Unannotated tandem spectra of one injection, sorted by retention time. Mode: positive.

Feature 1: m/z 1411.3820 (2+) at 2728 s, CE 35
976.138 (878)
1028.045 (1000)
1281.058 (857)

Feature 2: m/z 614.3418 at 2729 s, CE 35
219.075 (353)
240.213 (942)
244.269 (218)
338.954 (578)
365.130 (196)
426.240 (522)
480.282 (303)
570.565 (1000)

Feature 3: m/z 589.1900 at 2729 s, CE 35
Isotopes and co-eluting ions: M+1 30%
307.781 (455)
317.160 (415)
318.114 (959)
322.946 (1000)
365.365 (378)
401.248 (223)
413.404 (449)
457.254 (519)
460.182 (179)
486.305 (181)
487.378 (186)
523.910 (434)
524.978 (464)
529.157 (333)
542.588 (209)
544.155 (196)
552.283 (190)
559.206 (849)
566.375 (214)
567.629 (188)
570.599 (215)
571.445 (440)

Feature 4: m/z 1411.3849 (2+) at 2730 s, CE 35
960.116 (548)
1042.515 (337)
1091.242 (817)
1099.015 (371)
1115.637 (198)
1279.213 (1000)

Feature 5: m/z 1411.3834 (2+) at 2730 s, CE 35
1117.165 (407)
1353.712 (350)
1382.289 (1000)

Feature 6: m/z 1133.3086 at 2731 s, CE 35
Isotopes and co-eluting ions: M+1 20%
549.156 (140)
554.399 (409)
645.329 (289)
682.805 (608)
832.393 (330)
849.319 (1000)
864.293 (690)
900.853 (223)
918.645 (214)
935.011 (766)
1063.803 (124)

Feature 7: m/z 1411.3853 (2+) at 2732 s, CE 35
1079.504 (1000)
1325.925 (609)

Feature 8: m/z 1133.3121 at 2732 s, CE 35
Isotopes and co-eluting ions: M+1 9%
652.377 (103)
730.436 (209)
746.200 (70)
820.208 (41)
821.651 (120)
829.672 (112)
849.632 (189)
850.758 (123)
863.258 (462)
881.751 (139)
885.376 (118)
904.163 (106)
1012.549 (107)
1013.507 (103)
1037.303 (390)
1093.802 (132)
1103.018 (102)
1104.228 (1000)
1104.861 (72)
1119.445 (409)

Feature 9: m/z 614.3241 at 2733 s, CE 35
233.104 (257)
238.809 (150)
252.059 (105)
347.258 (116)
430.160 (193)
435.036 (156)
451.373 (229)
469.256 (133)
481.002 (233)
484.808 (443)
499.397 (193)
517.356 (347)
536.316 (340)
568.729 (75)
570.048 (288)
585.516 (384)
595.559 (351)
596.548 (1000)

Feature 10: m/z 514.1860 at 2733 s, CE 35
282.079 (41)
385.255 (1000)
439.232 (61)
496.480 (42)
497.224 (30)

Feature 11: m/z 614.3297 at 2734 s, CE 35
176.911 (474)
254.149 (1000)
307.671 (153)
407.460 (226)
410.203 (362)
451.260 (107)
452.227 (957)
460.468 (382)
556.176 (229)
569.540 (213)
583.879 (460)
595.280 (694)

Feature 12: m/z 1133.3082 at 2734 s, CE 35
381.357 (160)
611.730 (185)
686.353 (185)
695.759 (403)
718.996 (222)
754.702 (952)
836.307 (222)
960.119 (123)
971.736 (830)
1015.778 (479)
1105.034 (111)
1110.109 (1000)

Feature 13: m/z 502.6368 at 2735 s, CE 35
160.813 (75)
173.040 (105)
277.001 (54)
291.305 (71)
292.362 (162)
295.327 (63)
307.994 (93)
327.301 (118)
332.389 (216)
367.262 (115)
371.665 (407)
379.054 (71)
380.397 (150)
422.395 (99)
440.221 (116)
445.211 (140)
456.410 (240)
466.390 (238)
475.721 (59)
484.397 (1000)
485.469 (265)
486.801 (118)

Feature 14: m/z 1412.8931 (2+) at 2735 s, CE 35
1104.140 (590)
1380.368 (1000)
1414.446 (629)

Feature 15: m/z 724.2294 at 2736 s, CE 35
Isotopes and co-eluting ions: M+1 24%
211.079 (1000)
230.893 (347)
249.229 (276)
261.022 (118)
269.112 (139)
319.103 (304)
356.908 (222)
409.307 (160)
416.336 (274)
424.977 (256)
435.322 (212)
458.752 (315)
461.112 (592)
478.691 (135)
496.828 (183)
592.267 (216)
604.220 (162)
652.524 (157)
659.288 (149)
678.269 (149)
693.451 (299)
706.425 (198)

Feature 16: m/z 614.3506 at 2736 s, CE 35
343.417 (175)
371.411 (573)
467.112 (850)
484.352 (358)
485.069 (162)
499.492 (189)
536.950 (150)
538.476 (320)
543.458 (283)
569.547 (506)
581.497 (350)
595.309 (1000)
596.428 (460)
597.531 (769)

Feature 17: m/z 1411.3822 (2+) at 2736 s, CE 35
666.659 (901)
983.946 (1000)
1278.746 (557)
1279.380 (444)

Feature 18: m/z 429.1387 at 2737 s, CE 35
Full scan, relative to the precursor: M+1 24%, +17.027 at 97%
145.052 (97)
152.992 (67)
173.041 (321)
181.102 (147)
188.935 (64)
193.120 (42)
205.112 (630)
222.956 (286)
247.167 (433)
248.954 (92)
267.255 (70)
271.229 (148)
289.198 (392)
291.160 (76)
341.177 (57)
374.668 (76)
375.281 (80)
392.351 (184)
393.085 (1000)
410.172 (212)
411.106 (604)
419.921 (60)

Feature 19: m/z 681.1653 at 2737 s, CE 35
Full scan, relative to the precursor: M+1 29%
271.087 (1000)
373.414 (34)
433.096 (61)
519.168 (496)
595.321 (84)
663.261 (34)

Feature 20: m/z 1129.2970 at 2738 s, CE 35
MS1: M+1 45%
1129.053 (1000)

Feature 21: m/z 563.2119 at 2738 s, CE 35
270.293 (258)
296.317 (248)
303.123 (543)
314.343 (218)
326.337 (206)
394.371 (644)
407.095 (162)
519.432 (988)
520.205 (956)
525.158 (1000)
537.324 (829)
545.206 (236)
548.477 (150)
553.849 (796)

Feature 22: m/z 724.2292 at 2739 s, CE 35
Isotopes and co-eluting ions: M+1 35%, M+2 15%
211.065 (996)
213.088 (494)
231.055 (631)
235.096 (196)
249.144 (577)
301.094 (275)
319.057 (975)
356.954 (606)
405.172 (413)
422.866 (525)
441.152 (519)
443.060 (724)
458.676 (460)
459.322 (344)
461.364 (601)
471.543 (355)
478.509 (304)
479.150 (1000)
496.696 (679)
660.633 (184)
705.435 (250)
706.459 (211)

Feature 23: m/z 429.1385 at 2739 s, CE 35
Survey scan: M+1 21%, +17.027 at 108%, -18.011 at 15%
144.993 (47)
173.035 (372)
181.135 (117)
189.014 (87)
204.975 (583)
223.106 (294)
247.144 (432)
267.116 (63)
271.224 (117)
289.203 (365)
291.265 (44)
307.193 (32)
340.972 (39)
357.209 (36)
367.218 (34)
375.090 (92)
382.804 (44)
392.961 (1000)
410.396 (191)
411.107 (434)

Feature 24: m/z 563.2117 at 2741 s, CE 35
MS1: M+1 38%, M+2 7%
225.986 (312)
263.006 (310)
284.102 (451)
349.268 (237)
355.254 (265)
367.281 (239)
384.324 (226)
408.501 (461)
438.444 (405)
448.278 (322)
464.236 (442)
475.556 (155)
497.952 (391)
500.304 (398)
536.261 (226)
537.472 (1000)
545.526 (519)

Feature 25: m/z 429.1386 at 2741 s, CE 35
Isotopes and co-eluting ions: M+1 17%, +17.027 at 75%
145.072 (74)
173.096 (188)
181.008 (197)
188.984 (60)
191.017 (31)
204.988 (666)
223.074 (279)
247.158 (433)
249.058 (35)
267.310 (44)
271.065 (97)
289.128 (254)
341.127 (34)
367.257 (34)
375.070 (198)
392.459 (141)
393.079 (1000)
409.929 (39)
411.217 (484)

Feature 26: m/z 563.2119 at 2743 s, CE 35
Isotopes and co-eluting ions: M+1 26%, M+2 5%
201.022 (861)
224.247 (241)
229.220 (195)
329.266 (389)
355.271 (773)
431.344 (155)
459.189 (168)
483.494 (237)
490.859 (1000)
502.851 (961)
537.012 (596)
545.317 (264)
554.570 (567)

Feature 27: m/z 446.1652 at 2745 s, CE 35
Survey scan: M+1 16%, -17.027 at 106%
145.031 (40)
173.024 (173)
181.143 (202)
189.030 (77)
205.052 (745)
223.103 (334)
247.008 (438)
271.173 (84)
289.160 (245)
307.331 (40)
365.453 (52)
371.762 (39)
375.063 (125)
383.307 (98)
393.062 (1000)
400.215 (100)
409.327 (48)
411.032 (425)
427.271 (39)
428.395 (134)
429.098 (853)
436.471 (73)

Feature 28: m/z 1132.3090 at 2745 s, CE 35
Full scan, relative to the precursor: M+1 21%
469.460 (383)
567.225 (429)
622.736 (764)
677.201 (133)
708.543 (630)
955.549 (1000)
969.759 (173)
994.815 (402)
1007.350 (235)
1013.641 (415)
1043.997 (793)
1045.077 (574)
1068.678 (473)
1076.207 (618)

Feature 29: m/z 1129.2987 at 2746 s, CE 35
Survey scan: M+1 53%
681.498 (790)
789.819 (896)
805.679 (940)
847.183 (1000)
969.227 (250)
978.727 (251)
994.225 (452)
1044.762 (320)
1068.540 (955)

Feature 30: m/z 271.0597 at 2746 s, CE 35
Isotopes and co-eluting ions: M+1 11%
119.021 (102)
121.054 (105)
144.931 (114)
152.928 (1000)
153.938 (65)
163.036 (83)
176.874 (35)
185.115 (38)
203.200 (262)
211.125 (51)
215.126 (47)
216.105 (61)
225.120 (267)
226.106 (54)
229.069 (286)
230.063 (73)
239.077 (54)
243.112 (158)
253.255 (125)
256.258 (44)

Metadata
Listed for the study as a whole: Petroselinum crispum, blank sample
MS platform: LTQ-FT (Thermo Fisher Scientific)
Sample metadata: treatment: cultivation shelf grown; organism: Petroselinum crispum; cultivar: Paramount; tissue: root
Study: LC-MS analysis of parsley
